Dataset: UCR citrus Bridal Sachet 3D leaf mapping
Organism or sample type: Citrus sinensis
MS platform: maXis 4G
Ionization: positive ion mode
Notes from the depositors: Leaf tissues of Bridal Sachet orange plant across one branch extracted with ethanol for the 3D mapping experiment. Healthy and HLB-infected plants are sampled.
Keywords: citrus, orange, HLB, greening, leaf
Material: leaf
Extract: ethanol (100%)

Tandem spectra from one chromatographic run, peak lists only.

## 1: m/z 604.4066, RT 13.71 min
87.040:89
88.043:61
89.043:84
121.060:271
133.084:304
150.065:75
177.110:262
178.113:81
209.121:106
232.123:87
233.191:310
235.123:78
259.219:95
263.169:70
277.208:176
277.230:142
278.233:67
303.218:84
365.255:61
391.811:84
429.256:70
450.291:70
493.258:75
537.338:215
538.343:131
538.375:98
559.388:106
604.405:999

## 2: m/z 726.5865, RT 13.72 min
150.098:24
171.061:24
177.106:28
233.189:51
277.212:33
283.262:999
284.266:65
286.267:32
302.225:30
306.279:29
409.278:27
419.123:22
453.183:22
475.302:32
497.343:22
537.330:22
559.520:32
566.328:22
570.339:27
642.891:23
658.358:23
669.423:58
670.420:48
706.464:31
723.423:25
723.490:33
724.490:30
726.592:350

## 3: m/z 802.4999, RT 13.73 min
141.082:16
185.080:19
199.090:30
200.091:22
259.138:18
279.171:16
287.143:30
317.878:18
463.246:25
479.242:18
551.300:18
669.416:50
670.401:18
670.419:21
729.404:16
730.400:19
735.495:27
796.549:16
798.544:115
799.538:65
800.622:28
802.497:999

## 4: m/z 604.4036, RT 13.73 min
87.041:86
89.055:163
121.057:110
124.080:71
133.075:110
147.082:74
154.120:130
177.106:122
191.095:71
233.186:300
234.185:77
244.931:71
254.946:83
277.217:317
283.173:71
298.155:83
367.754:80
376.049:77
405.263:74
446.154:74
449.284:74
537.338:285
538.337:113
560.954:83
588.868:74
589.387:74
601.315:74
604.401:999

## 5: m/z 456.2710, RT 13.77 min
115.074:81
121.061:86
148.084:69
150.071:107
165.088:110
166.087:83
204.123:116
210.110:92
227.977:86
233.062:72
243.125:81
247.145:95
254.137:86
282.169:98
299.010:69
314.176:83
326.212:86
329.156:78
345.181:72
348.727:75
387.005:78
389.219:206
407.217:92
423.260:89
451.230:206
454.250:101
454.308:110
456.271:999

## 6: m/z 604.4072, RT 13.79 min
89.055:161
115.048:151
117.015:118
121.063:208
129.990:142
133.081:237
147.073:237
177.126:137
233.193:450
242.844:128
267.172:185
277.215:374
278.078:118
278.213:194
282.149:151
282.925:142
322.134:142
323.304:118
335.156:118
399.748:194
472.331:128
486.986:156
500.292:317
522.309:151
537.342:796
538.348:194
541.332:118
604.410:999

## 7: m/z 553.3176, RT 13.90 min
80.944:24
82.948:37
87.041:46
225.041:25
265.164:24
268.855:31
273.100:24
295.894:24
296.252:28
298.976:44
375.743:25
382.964:26
391.172:38
403.204:54
418.990:31
467.555:26
493.305:60
494.316:62
522.818:44
537.330:31
546.817:38
550.628:185
551.271:36
551.324:284
551.393:32
551.640:114
551.807:26
553.318:999

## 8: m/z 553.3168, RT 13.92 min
82.942:26
87.965:24
90.976:42
129.070:24
161.100:27
221.140:22
232.065:51
235.030:31
261.134:21
268.040:32
277.141:23
296.331:27
317.207:23
352.829:24
389.016:23
431.043:27
480.881:28
482.322:22
493.312:26
522.300:42
544.981:21
550.398:27
550.624:58
551.262:29
551.320:302
551.554:22
551.635:102
553.318:999

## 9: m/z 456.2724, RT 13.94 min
89.055:199
121.063:66
133.084:84
165.104:47
166.091:73
199.074:49
199.099:49
210.129:120
232.131:96
241.165:66
251.102:49
277.214:56
278.126:54
314.169:52
314.669:47
315.953:70
318.984:51
363.176:72
376.191:56
389.220:280
400.224:56
407.208:70
443.245:56
445.785:103
446.795:52
451.234:80
454.300:133
456.270:999

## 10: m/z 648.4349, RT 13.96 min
89.058:183
131.060:214
133.080:179
135.114:222
142.936:113
145.051:122
160.136:131
162.996:161
177.100:179
183.104:109
272.977:105
277.074:113
277.219:270
278.227:140
279.167:109
315.209:105
395.276:161
456.784:118
519.283:214
522.308:135
525.307:113
581.368:881
582.372:506
591.276:118
631.399:109
645.375:135
645.477:109
648.444:999

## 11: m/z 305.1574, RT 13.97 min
80.942:44
87.975:20
91.052:22
212.233:11
213.240:20
236.989:15
303.143:110
305.158:999

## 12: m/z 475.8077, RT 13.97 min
89.056:918
133.085:930
136.084:170
165.089:195
166.094:390
177.116:201
204.104:201
210.120:396
221.118:220
233.197:358
234.191:176
259.119:201
270.142:163
277.072:245
277.219:779
278.234:176
293.142:170
304.699:214
315.185:201
321.199:239
407.181:258
411.235:440
411.734:383
451.227:201
457.310:182
459.284:999
464.811:189
467.293:352

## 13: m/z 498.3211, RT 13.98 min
89.057:53
131.068:21
133.088:38
210.114:42
226.948:22
233.190:21
254.154:24
277.225:24
315.195:21
346.236:21
370.737:23
430.767:40
431.270:22
433.241:26
486.832:30
490.309:22
493.323:20
494.322:33
495.266:33
495.322:999
496.328:258

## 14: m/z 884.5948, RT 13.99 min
89.056:122
117.089:41
121.063:84
133.081:61
147.077:85
165.090:44
175.094:40
177.115:50
232.082:43
233.191:231
234.192:40
259.206:42
277.212:131
309.191:34
311.295:35
321.249:36
353.210:42
581.367:39
625.397:39
669.428:41
713.448:500
714.449:112
757.429:44
757.469:51
845.532:34
867.562:114
868.597:84
884.596:999

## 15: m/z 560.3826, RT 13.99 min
121.062:89
133.081:96
133.097:74
147.090:101
175.099:79
177.113:175
191.115:76
233.189:317
237.132:74
252.170:84
253.151:79
265.168:74
277.221:162
283.168:79
295.688:69
302.847:81
315.942:74
378.871:71
392.276:96
403.237:135
406.750:71
448.256:98
493.310:261
499.281:74
501.059:74
545.394:76
557.500:153
560.382:999

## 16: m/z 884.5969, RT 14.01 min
87.042:84
89.056:83
121.062:47
131.068:30
133.083:80
147.081:41
165.094:33
177.114:37
178.117:29
199.091:46
201.078:35
233.190:97
234.192:32
277.217:116
347.166:36
537.351:32
593.828:29
669.419:30
713.449:315
713.517:27
714.453:108
715.447:50
757.511:31
758.486:29
801.485:44
867.577:155
868.587:50
884.594:999

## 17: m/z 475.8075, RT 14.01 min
89.056:999
113.128:323
133.082:849
159.114:308
165.086:240
177.112:526
184.890:330
221.137:338
230.155:315
232.135:293
276.154:278
277.217:330
282.176:293
287.148:278
304.196:285
323.733:255
326.710:278
370.755:293
407.208:293
411.232:556
411.729:278
412.232:248
451.240:278
455.488:338
459.280:766
467.296:819
467.794:623
475.814:315

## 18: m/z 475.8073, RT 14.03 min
87.042:347
89.059:623
133.084:799
147.077:176
162.999:176
177.110:558
204.107:176
215.091:217
217.176:229
232.124:194
233.191:341
278.224:253
305.700:176
322.247:194
327.206:264
406.253:188
407.186:182
409.242:376
411.228:176
412.222:188
434.260:247
451.231:288
459.282:999
464.814:323
467.294:341
469.296:188
473.832:294
475.808:729

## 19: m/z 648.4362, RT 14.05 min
121.064:59
131.064:71
133.080:66
161.079:55
166.104:80
177.111:116
190.909:64
204.148:68
226.994:59
233.194:114
234.156:57
234.195:123
277.225:73
295.880:57
337.902:68
353.228:64
441.278:73
485.313:57
516.286:64
522.306:64
545.358:68
566.329:59
581.366:341
582.373:84
640.903:57
644.382:64
645.366:82
648.433:999

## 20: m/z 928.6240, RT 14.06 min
89.054:121
133.082:229
177.109:166
223.063:227
225.043:236
233.188:216
277.217:119
285.011:208
286.011:142
297.087:117
299.065:496
300.067:114
301.065:131
355.070:498
356.071:505
357.070:242
359.030:153
360.035:146
371.102:910
372.103:532
373.100:322
429.081:225
430.091:142
445.122:348
447.124:282
757.468:736
758.481:320
928.622:999

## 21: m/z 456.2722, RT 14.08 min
89.056:30
89.080:35
90.973:36
127.031:27
133.084:84
165.088:32
177.130:47
184.891:30
185.989:34
188.105:76
254.160:49
267.143:31
284.960:36
286.902:63
293.149:35
319.132:43
321.057:27
328.019:34
339.918:30
347.013:28
363.181:45
367.686:40
389.723:66
445.117:34
451.225:28
453.217:32
453.813:47
456.274:999

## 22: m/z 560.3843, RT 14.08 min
89.064:77
90.971:95
128.056:75
133.081:206
135.074:82
135.114:111
140.069:82
156.105:100
165.089:88
177.119:178
188.107:85
221.142:95
233.194:165
277.218:129
318.205:85
341.204:75
375.708:85
393.226:93
456.273:144
493.307:178
493.351:77
493.869:88
500.299:77
545.380:90
547.327:190
552.869:180
555.841:134
560.385:999

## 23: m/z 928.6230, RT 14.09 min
133.080:107
158.969:43
165.091:47
233.191:229
234.194:47
239.093:57
277.217:61
299.052:63
302.793:47
311.297:131
355.072:81
356.071:163
359.040:48
371.110:91
372.097:58
446.120:154
625.405:54
669.419:67
670.419:54
705.958:54
713.441:57
727.430:51
755.458:47
757.470:485
758.478:148
759.491:58
911.601:88
928.630:999

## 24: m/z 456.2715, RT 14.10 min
89.055:45
122.057:43
133.084:52
162.993:41
165.085:40
209.081:50
226.115:48
227.958:53
232.130:122
241.017:38
243.126:47
244.138:41
282.181:41
298.140:38
298.674:41
304.198:45
311.015:52
363.164:45
389.717:53
398.244:60
407.199:53
435.221:43
445.286:78
450.279:40
453.205:79
453.802:40
454.289:45
456.275:999

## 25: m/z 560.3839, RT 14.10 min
89.052:135
121.069:104
133.085:211
158.963:90
161.082:104
165.088:159
177.111:315
196.121:90
197.981:90
210.130:124
222.141:111
226.949:239
232.126:124
233.192:149
243.135:90
277.212:173
277.253:93
279.158:111
311.679:121
319.058:104
321.254:162
323.160:97
375.187:107
456.268:135
493.319:242
509.331:111
557.870:97
560.383:999

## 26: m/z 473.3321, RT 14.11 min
89.055:617
95.079:188
113.130:350
119.042:194
119.073:141
121.060:816
133.084:999
134.082:141
209.124:157
210.118:178
217.106:141
221.141:235
232.136:157
233.191:460
243.121:173
276.157:146
315.212:136
359.209:356
360.217:162
363.180:157
408.767:209
411.222:387
455.314:157
457.297:141
459.273:261
464.815:434
467.295:424
471.326:267

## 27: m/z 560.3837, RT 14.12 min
89.054:235
121.062:386
133.087:301
135.112:112
150.064:109
158.967:95
177.111:350
226.948:126
233.195:186
243.129:151
264.057:116
265.162:154
277.222:158
279.074:112
327.205:95
393.207:109
409.301:140
447.274:95
456.273:112
493.324:238
494.314:203
495.320:130
496.811:179
500.793:98
515.367:179
553.378:144
555.354:105
560.383:999

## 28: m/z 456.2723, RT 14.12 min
82.941:53
89.054:74
90.970:55
107.074:69
121.099:51
133.084:106
135.080:76
158.966:51
161.085:62
171.059:46
177.113:55
188.107:62
210.113:53
254.151:60
282.189:71
290.983:62
295.051:85
309.233:53
320.863:58
326.712:44
359.209:55
389.212:76
437.208:46
438.350:58
449.985:101
453.207:85
454.297:60
456.275:999

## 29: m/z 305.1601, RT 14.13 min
182.963:35
219.054:37
249.147:41
268.968:29
303.145:184
305.160:999

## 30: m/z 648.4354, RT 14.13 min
81.029:127
89.062:97
121.064:313
133.080:171
170.964:104
191.106:97
198.114:101
215.174:97
233.162:97
233.190:287
277.224:127
314.256:157
403.211:97
453.314:119
464.924:104
491.275:101
517.379:97
535.311:116
536.308:145
581.298:138
581.336:175
581.376:362
582.388:198
599.836:104
603.417:104
645.146:112
646.300:130
648.436:999

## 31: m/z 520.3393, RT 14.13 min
80.942:340
89.054:839
121.068:446
133.089:500
177.111:882
190.904:627
199.126:531
233.187:500
243.149:361
277.231:340
282.179:436
298.172:372
326.205:531
348.228:404
393.219:330
449.291:531
450.293:457
453.777:468
494.718:383
503.322:712
508.868:393
509.333:617
509.861:351
511.318:978
511.842:372
517.349:542
518.370:500
520.333:999

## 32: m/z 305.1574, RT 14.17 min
91.051:24
147.997:18
236.989:21
303.140:135
305.158:999

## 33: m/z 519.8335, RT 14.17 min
89.056:826
113.130:367
129.985:288
133.083:999
177.110:762
188.101:611
199.125:417
221.138:726
232.126:539
233.190:554
252.159:280
254.141:345
274.182:273
326.207:338
359.212:402
449.284:259
450.292:424
452.783:546
453.277:395
463.262:345
501.346:295
503.314:755
504.313:259
508.851:338
509.356:259
511.312:633
511.826:481
517.348:323

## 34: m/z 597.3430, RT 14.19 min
90.970:19
158.963:15
162.998:9
165.094:13
184.893:10
184.978:10
202.847:10
226.951:13
227.967:21
235.961:9
243.118:12
284.909:10
295.924:15
308.958:11
319.130:10
331.176:9
362.918:11
463.201:11
493.302:11
524.262:9
537.344:21
538.339:12
554.322:9
566.330:10
594.369:9
595.073:14
595.347:120
597.346:999

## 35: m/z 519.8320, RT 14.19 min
89.055:626
105.034:199
108.072:187
121.057:271
133.087:999
177.091:193
221.140:265
226.949:241
234.194:301
243.151:175
248.134:295
276.153:187
305.162:259
310.208:211
362.696:193
452.776:289
453.285:337
455.263:337
503.305:493
503.349:205
504.315:193
508.841:439
509.336:229
511.324:566
511.831:187
517.363:451
517.848:211
519.835:409

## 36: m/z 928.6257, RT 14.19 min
89.056:240
133.083:146
177.108:85
185.078:53
233.189:162
239.128:55
259.103:49
271.150:62
275.226:56
277.214:108
311.302:274
312.296:106
321.245:85
355.059:55
447.931:72
625.390:58
641.423:51
669.405:79
713.432:60
722.992:58
755.426:78
757.477:688
758.473:187
761.365:74
761.474:53
801.500:65
911.575:97
928.623:999

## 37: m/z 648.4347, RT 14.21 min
89.057:148
121.062:158
129.984:93
133.077:148
226.961:77
227.084:74
233.178:77
247.973:74
252.973:77
277.215:254
278.230:99
305.882:87
311.300:87
331.942:87
405.249:90
464.954:77
480.949:80
483.959:102
484.829:90
535.310:93
544.330:77
579.031:118
581.368:579
582.370:244
603.423:99
645.314:96
645.367:111
648.434:999

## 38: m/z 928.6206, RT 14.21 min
87.039:169
89.057:220
107.969:84
147.077:121
177.091:77
233.189:92
235.203:79
277.217:158
278.238:70
283.028:75
311.292:145
361.240:73
419.218:70
485.294:84
523.267:86
567.875:70
582.375:77
625.391:130
642.434:81
669.425:108
713.453:167
757.476:902
758.475:341
759.474:84
801.523:75
911.608:112
912.589:88
928.620:999

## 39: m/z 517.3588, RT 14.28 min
89.057:530
90.059:246
121.062:313
133.080:999
166.092:701
167.118:268
177.113:552
206.116:298
233.191:612
243.147:313
265.163:351
277.215:291
321.241:514
370.228:343
403.234:485
449.289:321
452.787:447
453.281:455
454.225:253
455.258:649
471.327:291
486.757:261
500.329:261
503.306:261
508.838:403
509.343:820
515.359:828
517.357:627

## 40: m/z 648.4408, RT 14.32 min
133.081:279
149.094:104
159.117:94
175.130:81
213.010:81
222.143:97
226.953:130
226.969:110
233.189:175
244.173:104
263.125:101
277.215:260
302.716:117
340.221:107
365.268:107
368.254:97
478.291:120
478.330:88
515.346:88
544.327:133
566.349:94
578.031:94
581.364:681
582.371:289
583.255:88
583.299:97
599.046:101
648.433:999

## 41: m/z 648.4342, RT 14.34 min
89.056:156
133.084:153
163.010:78
165.095:109
173.986:112
177.113:122
206.976:88
222.874:119
233.191:336
247.828:126
272.963:102
277.227:99
283.173:88
399.954:85
441.265:92
505.323:85
533.004:105
557.815:82
566.852:92
581.366:951
582.383:197
583.378:99
603.403:92
604.411:116
635.385:139
640.923:133
645.386:95
648.439:999

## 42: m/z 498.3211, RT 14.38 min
89.056:90
121.060:37
133.087:35
149.096:32
158.964:35
166.089:35
210.121:27
226.950:88
227.953:23
232.127:24
232.161:22
233.193:40
254.146:49
277.215:25
324.241:30
425.247:23
430.776:25
431.268:32
431.770:23
433.241:45
433.723:28
489.819:33
490.321:25
494.316:29
495.321:999
496.248:23
496.326:284
498.325:42

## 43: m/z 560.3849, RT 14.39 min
87.039:136
89.056:302
133.088:259
158.960:221
177.113:209
199.125:73
209.116:78
218.920:103
223.873:75
226.952:138
233.190:138
254.136:75
265.155:93
277.220:143
278.213:98
305.248:70
315.186:103
354.906:68
361.228:91
404.229:68
456.278:184
493.328:81
497.311:106
515.385:98
547.339:169
553.868:91
557.311:93
560.381:999

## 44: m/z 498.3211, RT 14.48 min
89.058:61
133.083:73
155.097:27
158.957:29
165.090:33
188.102:37
226.951:297
248.132:27
265.164:43
297.171:31
327.217:31
346.747:34
349.185:31
361.248:42
383.196:32
393.214:34
427.310:33
430.759:28
431.262:52
433.254:31
452.245:29
486.178:27
486.830:85
487.330:90
489.301:73
494.318:93
495.321:999
496.323:276

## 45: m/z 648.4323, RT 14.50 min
80.936:125
89.061:238
133.089:169
147.995:113
177.137:205
185.865:109
233.186:121
262.195:101
277.211:121
278.225:230
333.212:101
406.956:97
432.286:93
448.829:141
464.859:101
471.940:109
478.299:93
522.302:101
578.896:133
581.366:532
582.362:133
584.747:105
603.427:113
635.391:105
643.391:101
645.360:193
645.401:93
648.432:999

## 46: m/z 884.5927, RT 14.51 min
89.057:54
121.058:23
123.077:33
131.067:20
133.082:97
145.065:25
147.079:36
150.068:26
165.088:34
177.111:65
191.113:21
221.139:29
226.954:23
233.190:65
265.961:25
277.074:29
277.217:132
278.220:38
311.287:28
523.279:26
551.308:24
580.783:28
713.442:38
817.442:24
867.572:84
868.567:41
869.579:23
884.592:999

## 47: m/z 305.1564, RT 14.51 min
91.050:20
212.205:17
212.231:24
294.064:35
302.304:19
303.139:25
305.157:999

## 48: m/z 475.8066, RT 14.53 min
89.055:704
113.132:250
121.063:307
133.082:618
147.076:172
165.089:188
166.094:328
171.061:205
177.110:454
200.953:282
210.110:229
216.916:188
233.193:467
265.167:274
277.214:348
283.186:303
298.675:209
326.208:266
326.709:410
408.748:311
411.235:364
411.728:413
451.230:188
459.280:999
465.322:176
467.295:581
467.796:369
473.366:250

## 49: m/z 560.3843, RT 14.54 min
87.038:226
89.053:156
121.059:213
127.034:139
133.083:604
144.076:178
166.090:187
177.105:352
178.114:165
188.096:156
217.122:139
218.932:243
221.137:269
226.948:326
232.132:226
233.189:182
259.212:191
265.155:169
299.194:143
364.213:148
437.221:156
447.266:156
497.306:182
515.369:226
547.313:213
552.866:339
558.338:256
560.383:999

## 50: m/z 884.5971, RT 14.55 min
87.040:102
89.057:123
117.088:31
121.062:38
133.083:190
135.074:27
147.077:45
149.097:35
163.119:37
177.112:95
193.118:34
209.119:27
218.917:29
226.954:61
233.192:199
277.218:186
278.233:47
303.141:44
317.887:24
391.202:34
405.256:25
625.393:33
670.427:31
757.467:26
867.584:125
868.573:62
880.618:27
884.597:999

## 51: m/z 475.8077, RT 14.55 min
89.057:640
113.134:265
133.084:999
144.072:375
166.089:291
175.096:370
177.114:411
188.100:312
199.127:437
200.954:265
209.119:286
210.110:406
221.141:531
233.190:884
276.152:317
277.221:468
282.181:338
304.189:302
408.752:853
411.232:921
411.727:525
459.278:796
464.812:411
465.817:291
467.296:567
467.801:276
472.760:708
473.325:390
